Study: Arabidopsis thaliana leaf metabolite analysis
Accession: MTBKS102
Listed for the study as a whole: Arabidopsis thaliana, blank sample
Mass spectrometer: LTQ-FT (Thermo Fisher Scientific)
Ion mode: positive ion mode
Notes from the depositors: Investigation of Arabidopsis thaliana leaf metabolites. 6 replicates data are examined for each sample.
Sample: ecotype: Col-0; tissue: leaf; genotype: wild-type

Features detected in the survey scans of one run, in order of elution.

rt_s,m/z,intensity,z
375,309.999,3.8e4,-
376,428.037,3.1e4,-
377,244.093,1.5e4,-
377,379.038,7.0e3,-
378,440.097,1.5e4,-
379,311.995,1.7e4,-
380,1119.724,1.2e4,-
380,378.039,9.3e3,-
383,675.087,3.8e4,-
384,348.070,3.6e4,-
384,276.003,2.3e4,-
384,457.078,1.8e4,-
385,939.166,3.0e4,-
386,460.038,3.5e4,-
386,913.064,3.0e4,-
387,249.206,2.3e4,-
388,613.159,3.1e4,-
388,476.001,1.4e4,-
396,309.993,5.8e3,-
397,236.184,2.1e4,-
397,307.083,1.1e4,-
399,380.032,2.2e4,-
399,311.995,2.2e4,-
402,249.206,1.8e4,-
402,321.962,1.5e4,-
402,379.038,1.1e4,-
403,1147.755,1.0e4,-
403,378.029,6.0e3,-
405,306.997,1.5e4,-
406,610.295,7.9e3,-
407,348.024,1.0e4,-
408,1141.658,9.2e3,-
409,308.002,4.0e4,1
409,249.206,2.2e4,-
413,376.042,8.3e3,-
413,1123.623,8.3e3,-
413,810.387,3.9e3,-
414,307.996,3.8e3,-
415,611.287,6.7e3,-
415,607.265,6.6e3,-
417,311.995,1.3e4,-
418,249.206,2.4e4,-
420,377.041,1.0e4,-
421,236.184,1.8e4,-
422,249.206,1.7e4,-
422,311.001,9.0e3,-
423,821.404,8.3e3,-
423,293.009,5.7e3,-
424,811.919,1.2e4,-
424,441.019,6.3e3,-
428,811.418,3.5e4,-
429,1147.757,1.5e4,-
429,810.885,8.5e3,-
431,1141.658,8.5e3,-
432,309.004,1.1e4,-
435,311.995,2.0e4,-
436,1146.754,1.5e4,-
436,611.287,7.3e3,-
437,309.992,4.3e3,-
438,376.030,4.6e3,-
439,810.386,6.9e3,-
440,249.206,2.1e4,-
440,235.177,1.0e4,-
441,376.042,1.1e4,-
444,441.019,7.0e3,-
445,249.206,2.0e4,-
446,310.000,8.8e3,-
448,321.962,9.3e3,-
448,293.008,6.5e3,-
450,348.024,6.8e3,-
451,610.294,5.1e3,-
451,810.386,4.2e3,-
452,236.184,2.0e4,-
452,1141.654,8.3e3,-
452,307.996,6.9e3,-
453,378.039,5.7e3,-
453,1124.625,4.8e3,-
457,1126.685,7.2e3,-
461,311.995,1.6e4,-
461,441.019,7.6e3,-
461,611.288,4.8e3,-
463,953.427,8.1e3,-
465,308.003,7.4e3,-
466,378.038,7.3e3,-
467,811.444,5.2e3,-
467,307.996,5.1e3,-
467,818.411,4.5e3,-
470,235.178,1.1e4,-
472,1123.622,7.5e3,-
474,309.999,3.9e4,-
474,348.024,4.5e3,-
477,441.018,4.9e3,-
479,249.206,2.0e4,-
483,308.001,4.1e4,-
483,810.386,6.1e3,2
484,307.996,5.5e3,-
485,236.184,1.6e4,-
486,249.206,2.1e4,-
487,607.265,7.2e3,-
488,309.998,3.9e4,-
489,308.001,4.0e4,-
490,1141.658,1.1e4,-
490,1124.625,4.5e3,-
496,811.919,1.2e4,-
497,1139.651,3.8e4,-
498,307.996,4.7e3,-
500,236.185,5.1e3,-
501,1140.655,2.5e4,-
502,309.998,4.2e4,-
502,1139.595,5.2e3,-
507,249.208,5.0e3,-
509,236.184,1.7e4,-
510,610.294,4.2e3,-
512,1120.728,8.0e3,-
512,376.031,4.9e3,-
513,377.041,9.6e3,-
513,376.042,9.2e3,-
514,1126.687,8.3e3,-
515,308.001,3.3e4,-
515,610.266,3.3e3,-
516,378.028,4.2e3,-
519,309.998,3.8e4,-
519,249.206,1.9e4,-
519,611.287,8.1e3,-
519,424.094,3.2e3,-
522,424.106,4.4e3,-
528,249.206,1.6e4,-
528,380.036,6.5e3,-
529,308.001,3.5e4,-
529,309.993,4.4e3,-
529,425.105,6.1e3,-
530,1147.757,6.6e3,-
534,441.067,8.4e3,-
534,1101.642,4.9e3,-
534,307.996,4.4e3,-
534,810.886,4.1e3,-
536,378.039,6.5e3,-
537,607.267,5.2e3,-
543,309.993,3.5e3,-
544,348.073,1.2e4,-
545,664.116,4.2e4,-
545,1140.655,2.2e4,1
545,271.188,7.5e3,-
546,810.387,5.2e3,-
548,609.264,6.3e3,-
550,1124.625,8.0e3,-
551,249.206,1.7e4,-
553,307.996,4.2e3,-
559,609.298,3.9e3,-
561,1125.684,2.6e4,-
565,309.999,3.7e4,-
566,236.184,1.3e4,-
568,1146.754,1.0e4,-
571,460.043,6.0e3,-
571,308.002,3.8e4,-
571,249.206,1.8e4,-
572,502.116,1.7e4,-
573,1119.726,2.3e4,1
573,899.063,1.9e4,-
573,951.006,1.8e4,-
573,913.066,1.6e4,-
573,517.029,1.4e4,-
573,1388.050,1.2e4,-
573,460.024,8.6e3,-
574,930.078,4.1e4,1
574,892.131,4.1e4,-
574,476.011,3.4e4,-
574,913.049,2.6e4,-
574,1029.441,2.4e4,-
574,928.015,2.2e4,1
574,817.129,2.2e4,-
574,380.032,2.1e4,-
574,380.081,1.3e4,-
574,276.003,9.7e3,-
574,914.101,8.5e3,-
575,875.105,3.5e4,-
575,358.102,2.0e4,-
575,1029.943,1.1e4,-
575,936.095,9.3e3,-
576,861.151,2.8e4,-
576,897.087,2.3e4,-
576,438.046,1.4e4,-
577,476.002,2.5e4,-
578,1028.939,1.7e4,-
578,396.055,1.2e4,-
579,491.975,2.0e4,-
579,935.032,1.1e4,-
580,378.039,7.7e3,-
581,311.995,1.7e4,-
583,1139.651,1.5e4,-
583,668.029,1.1e4,-
584,1125.684,2.5e4,-
584,379.038,9.1e3,-
585,235.178,1.1e4,-
585,1101.643,4.9e3,-
589,309.004,7.8e3,-
590,210.061,1.2e4,-
591,811.919,1.5e4,-
591,1123.621,9.7e3,-
591,1126.684,9.5e3,-
591,609.295,7.5e3,-
593,423.008,1.2e4,-
593,1101.641,4.9e3,-
594,311.995,1.6e4,-
594,438.985,8.4e3,-
596,236.184,1.2e4,-
596,230.990,1.1e4,-
597,409.019,3.7e4,-
597,215.016,1.9e4,-
597,616.038,1.4e4,-
598,308.021,2.8e4,-
598,404.035,1.9e4,-
598,424.106,1.7e4,-
598,308.024,5.3e3,-
599,811.919,8.4e3,-
599,376.030,4.3e3,-
600,1103.702,2.0e4,1
600,407.043,1.5e4,-
600,953.428,1.3e4,-
601,210.061,2.7e4,-
601,215.016,1.4e4,-
601,210.060,1.1e4,-
602,540.946,1.5e4,-
603,425.105,1.5e4,-
603,859.972,1.1e4,-
606,379.039,8.1e3,-
606,609.264,4.8e3,-
606,423.008,8.9e3,-
606,311.001,7.9e3,-
607,332.134,1.8e4,-
607,540.612,1.7e4,-
607,637.017,3.6e3,-
609,309.999,3.4e4,-
612,380.032,2.0e4,-
613,540.954,4.7e3,-
615,1124.625,4.4e3,-
616,249.206,1.8e4,-
618,236.184,1.9e4,-
618,552.050,7.4e3,-
619,311.995,1.4e4,-
619,379.038,7.6e3,-
621,249.206,1.5e4,-
621,307.996,4.9e3,-
623,1126.688,6.0e3,-
624,1139.651,1.7e4,1
626,308.002,3.0e4,-
626,1123.623,1.0e4,-
627,810.386,8.9e3,-
628,366.097,9.4e3,-
629,424.106,8.5e3,-
629,1120.727,8.1e3,-
630,810.887,6.1e3,-
631,309.998,3.4e4,-
632,249.206,1.6e4,-
636,308.001,3.4e4,-
637,309.999,3.2e4,-
637,1146.756,8.2e3,-
638,1104.702,5.3e3,-
639,249.206,1.3e4,-
640,380.032,1.7e4,-
640,210.061,9.0e3,-
640,376.042,6.4e3,-
641,609.264,7.0e3,-
642,438.980,4.0e4,-
642,424.106,9.6e3,-
642,407.043,8.4e3,-
643,423.008,1.4e4,-
643,215.016,9.8e3,-
644,409.019,3.3e4,-
644,210.061,1.6e4,-
644,404.035,1.0e4,-
644,437.973,2.6e4,-
644,308.021,2.0e4,-
644,215.016,1.2e4,-
644,407.031,1.1e4,-
645,309.004,8.5e3,-
645,810.387,6.5e3,-
646,859.974,1.1e4,-
648,425.105,7.9e3,-
649,1120.730,1.2e4,-
650,1104.707,9.6e3,-
650,307.996,4.8e3,-
651,249.206,1.6e4,-
651,377.041,1.1e4,-
652,611.287,7.5e3,-
653,308.002,4.2e4,-
653,552.051,1.6e4,-
653,1118.669,5.1e3,-
654,236.184,1.7e4,-
656,379.038,8.7e3,-
657,810.387,5.6e3,-
657,307.996,3.7e3,-
658,607.265,5.9e3,-
662,311.997,3.5e3,-
664,249.206,1.7e4,-
664,309.993,4.2e3,-
665,379.038,8.8e3,-
665,378.028,3.9e3,-
667,540.612,8.4e3,-
668,249.206,1.6e4,-
672,1147.756,5.8e3,-
672,308.001,3.9e4,1
672,1124.625,5.7e3,-
672,376.031,4.3e3,-
674,311.995,1.9e4,-
677,307.083,4.0e4,-
677,249.206,1.8e4,-
679,609.263,6.2e3,-
683,380.032,1.7e4,-
683,376.042,9.8e3,-
686,236.185,6.2e3,-
687,271.188,7.6e3,-
691,611.287,7.9e3,-
695,1123.623,1.8e4,-
695,1126.685,1.6e4,-
695,1125.735,1.4e4,-
696,811.918,1.6e4,-
697,376.031,4.3e3,-
697,236.184,1.5e4,-
701,424.106,3.2e4,-
702,249.206,1.7e4,-
705,810.889,4.3e3,-
708,1126.687,1.3e4,-
708,953.436,9.5e3,-
710,249.207,1.2e4,-
710,810.387,6.7e3,-
711,1147.758,8.2e3,-
714,249.206,1.5e4,-
716,607.265,8.0e3,-
717,1141.657,8.4e3,-
717,378.039,7.4e3,-
717,609.263,6.5e3,-
717,307.996,4.8e3,-
723,611.287,7.2e3,-
725,236.185,1.4e4,-
725,810.946,5.4e3,-
727,1140.655,2.4e4,-
727,249.206,1.7e4,-
730,1139.651,3.5e4,-
730,380.032,2.8e4,-
731,268.104,2.3e4,-
733,268.104,2.7e4,-
734,377.041,1.5e4,-
741,249.206,1.4e4,-
744,309.004,1.2e4,-
745,540.946,1.1e4,-
746,308.003,1.3e4,-
746,609.264,7.8e3,-
747,376.042,1.4e4,-
747,378.039,1.4e4,-
748,372.115,1.6e4,-
748,540.612,1.6e4,-
748,376.032,5.8e3,-
748,380.032,2.9e4,-
748,1120.728,1.4e4,-
748,1104.705,6.8e3,-
748,378.028,6.3e3,-
750,249.206,1.9e4,-
751,311.995,2.3e4,-
752,1232.789,1.2e4,-
754,380.301,1.2e4,-
756,235.182,2.3e4,-
756,376.042,7.5e3,-
759,412.145,5.9e3,-
762,607.265,8.4e3,-
763,311.001,9.8e3,-
764,810.386,7.8e3,-
764,1101.642,5.1e3,-
767,311.996,9.5e3,-
767,271.188,9.3e3,-
770,611.287,8.5e3,-
772,249.206,1.4e4,-
774,1124.627,1.1e4,-
775,1104.708,6.5e3,-
775,308.001,4.0e4,1
776,249.206,1.5e4,-
776,438.118,1.1e4,-
779,311.001,1.0e4,-
779,378.039,8.9e3,-
779,810.889,5.8e3,-
780,1126.686,1.5e4,-
780,377.041,1.3e4,-
785,311.995,2.0e4,-
790,249.206,1.7e4,-
790,540.612,9.8e3,-
790,376.031,4.3e3,-
796,810.387,6.2e3,-
797,249.206,1.7e4,-
798,307.995,4.6e3,-
802,1140.653,1.7e4,-
802,376.042,1.1e4,-
802,311.001,1.0e4,-
802,1101.644,6.6e3,-
802,342.141,1.4e4,-
802,379.038,1.2e4,-
804,249.206,1.6e4,-
805,309.999,2.7e4,-
805,1146.753,1.5e4,-
806,309.994,6.4e3,-
807,380.032,2.2e4,-
